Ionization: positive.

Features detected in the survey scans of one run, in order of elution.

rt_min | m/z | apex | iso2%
15.83 | 634.622 | 4.8e1 | -
15.83 | 631.587 | 1.7e1 | -
15.83 | 385.347 | 1.6e1 | -
15.83 | 487.360 | 1.4e1 | -
15.83 | 556.444 | 1.4e1 | -
15.84 | 554.565 | 4.8e1 | -
15.84 | 393.229 | 4.3e1 | -
15.84 | 588.556 | 3.9e1 | -
15.84 | 498.495 | 2.8e1 | -
15.84 | 593.593 | 2.7e1 | -
15.84 | 112.089 | 2.5e1 | -
15.84 | 158.963 | 1.9e1 | -
15.84 | 726.707 | 1.4e1 | -
15.84 | 128.958 | 1.3e1 | -
15.85 | 510.500 | 4.1e1 | -
15.85 | 650.645 | 3.7e1 | -
15.85 | 690.700 | 2.2e1 | -
15.85 | 413.260 | 1.7e1 | -
15.85 | 273.173 | 1.2e1 | -
15.86 | 608.615 | 4.7e1 | -
15.86 | 630.590 | 2.9e1 | -
15.86 | 145.957 | 2.9e1 | -
15.86 | 542.575 | 2.0e1 | -
15.86 | 715.173 | 1.5e1 | -
15.86 | 841.531 | 1.0e1 | -
15.86 | 520.480 | 2.6e1 | -
15.86 | 680.611 | 1.4e1 | -
15.87 | 620.603 | 4.6e1 | -
15.87 | 113.966 | 4.1e1 | -
15.87 | 589.557 | 2.5e1 | -
15.87 | 600.551 | 2.1e1 | -
15.87 | 555.576 | 2.0e1 | -
15.88 | 243.885 | 3.8e1 | -
15.88 | 636.654 | 3.6e1 | -
15.88 | 617.434 | 1.1e1 | -
15.88 | 105.953 | 9.4e0 | -
15.88 | 451.390 | 8.1e0 | -
15.89 | 548.509 | 3.7e1 | -
15.89 | 512.524 | 2.8e1 | -
15.89 | 702.667 | 1.7e1 | -
15.89 | 110.520 | 1.2e1 | -
15.90 | 562.534 | 4.7e1 | -
15.90 | 577.550 | 2.6e1 | -
15.90 | 688.674 | 2.3e1 | -
15.90 | 489.353 | 1.8e1 | -
15.90 | 533.486 | 1.7e1 | -
15.90 | 599.536 | 1.7e1 | -
15.90 | 601.545 | 1.5e1 | -
15.90 | 637.404 | 1.1e1 | -
15.90 | 681.694 | 1.0e1 | -
15.91 | 186.976 | 4.5e1 | -
15.91 | 648.635 | 3.8e1 | -
15.91 | 596.618 | 3.2e1 | -
15.91 | 624.638 | 3.2e1 | -
15.91 | 103.960 | 2.3e1 | -
15.91 | 494.456 | 2.2e1 | -
15.91 | 542.558 | 2.1e1 | -
15.91 | 341.264 | 1.9e1 | -
15.91 | 101.012 | 1.7e1 | -
15.91 | 165.995 | 1.6e1 | -
15.91 | 137.969 | 1.5e1 | -
15.91 | 105.960 | 1.4e1 | -
15.91 | 622.625 | 4.6e1 | -
15.91 | 610.625 | 3.9e1 | -
15.91 | 662.671 | 2.5e1 | -
15.91 | 651.640 | 2.3e1 | -
15.91 | 663.639 | 1.6e1 | -
15.91 | 706.720 | 1.2e1 | -
15.92 | 618.597 | 4.6e1 | -
15.92 | 632.614 | 4.0e1 | -
15.92 | 674.656 | 3.1e1 | -
15.92 | 579.572 | 3.0e1 | -
15.92 | 595.605 | 2.6e1 | -
15.92 | 583.592 | 2.2e1 | -
15.92 | 586.531 | 2.0e1 | -
15.92 | 715.206 | 1.9e1 | -
15.93 | 588.550 | 4.3e1 | -
15.93 | 634.624 | 4.1e1 | -
15.93 | 602.565 | 3.8e1 | -
15.93 | 243.890 | 3.6e1 | -
15.93 | 553.558 | 2.7e1 | -
15.93 | 401.292 | 2.2e1 | -
15.93 | 584.499 | 2.1e1 | -
15.93 | 523.512 | 2.1e1 | -
15.94 | 146.985 | 3.1e1 | -
15.94 | 563.532 | 3.1e1 | -
15.94 | 429.306 | 1.9e1 | -
15.94 | 701.668 | 1.5e1 | -
15.95 | 595.594 | 2.8e1 | -
15.95 | 158.963 | 1.2e1 | -
15.96 | 636.639 | 4.0e1 | -
15.96 | 658.631 | 2.6e1 | -
15.96 | 100.013 | 2.5e1 | -
15.96 | 494.811 | 1.4e1 | -
15.96 | 514.542 | 1.2e1 | -
15.96 | 728.690 | 1.1e1 | -
15.97 | 524.508 | 4.3e1 | -
15.97 | 140.999 | 3.6e1 | -
15.97 | 574.526 | 3.6e1 | -
15.97 | 581.586 | 3.1e1 | -
